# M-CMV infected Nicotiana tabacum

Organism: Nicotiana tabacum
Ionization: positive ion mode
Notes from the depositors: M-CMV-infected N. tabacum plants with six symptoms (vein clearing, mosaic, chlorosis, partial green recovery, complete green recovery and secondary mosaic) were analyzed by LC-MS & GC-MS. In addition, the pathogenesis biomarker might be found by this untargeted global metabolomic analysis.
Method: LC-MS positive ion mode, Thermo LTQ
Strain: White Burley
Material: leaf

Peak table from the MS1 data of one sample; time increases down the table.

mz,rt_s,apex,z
766.4,351,7.0e5,1
228.2,351,1.3e5,1
813.8,352,6.7e5,1
807.8,352,1.1e5,-
808.2,352,2.3e5,1
429.5,352,1.5e5,1
785.8,353,1.6e5,1
890.7,353,8.6e4,-
936.8,353,8.3e4,-
551.5,355,6.4e5,1
598.7,355,1.1e5,-
803.8,355,7.8e4,1
811.8,356,8.6e5,1
599.4,356,6.8e5,1
568.6,356,2.3e5,1
806.2,356,1.4e5,1
653.6,356,1.3e5,1
567.5,356,1.3e5,-
700.6,358,1.9e5,-
815.9,358,1.6e5,1
663.6,358,8.2e4,1
284.5,358,3.1e5,1
890.5,358,1.2e5,1
798.8,358,9.1e5,1
961.8,359,1.3e5,1
956.4,359,9.0e4,1
791.7,360,4.3e5,-
792.5,360,3.8e6,1
797.8,360,1.8e6,-
391.2,360,5.1e5,1
613.7,360,3.7e5,1
96.1,360,9.4e4,-
714.4,361,5.1e5,1
591.6,362,1.5e5,1
376.3,362,1.4e5,1
736.9,363,2.2e5,1
787.8,363,8.9e4,1
602.5,363,1.3e5,1
890.5,364,8.8e4,-
593.6,365,6.3e5,1
809.0,367,1.7e5,-
395.3,367,1.3e7,1
811.2,367,7.2e6,1
714.4,367,6.5e5,1
417.5,367,5.4e5,1
808.4,367,2.7e5,-
411.9,367,2.6e5,1
806.3,367,6.6e6,-
411.8,367,4.5e5,1
802.5,367,2.0e5,-
826.8,367,1.3e5,-
713.9,367,1.2e5,-
410.8,367,9.1e4,-
589.5,369,4.7e5,1
610.5,369,1.8e5,1
568.6,370,8.4e4,1
608.5,370,6.4e5,1
967.9,370,1.4e5,1
613.8,370,9.1e4,-
700.6,371,1.9e5,1
916.5,372,9.0e4,1
634.5,373,2.3e5,1
890.5,373,1.2e5,1
931.8,373,6.5e5,1
926.4,373,5.3e5,1
768.4,375,7.5e5,1
773.8,375,3.4e5,1
742.5,375,7.9e4,1
764.5,375,2.1e5,1
767.8,376,1.1e5,-
160.9,376,8.2e4,-
780.7,376,1.6e5,1
86.9,378,1.2e5,-
198.9,379,7.7e4,-
96.8,380,9.5e5,-
182.0,381,9.3e4,-
180.1,384,1.0e5,-
304.1,384,9.7e4,-
195.8,386,2.3e5,-
95.7,389,8.7e4,-
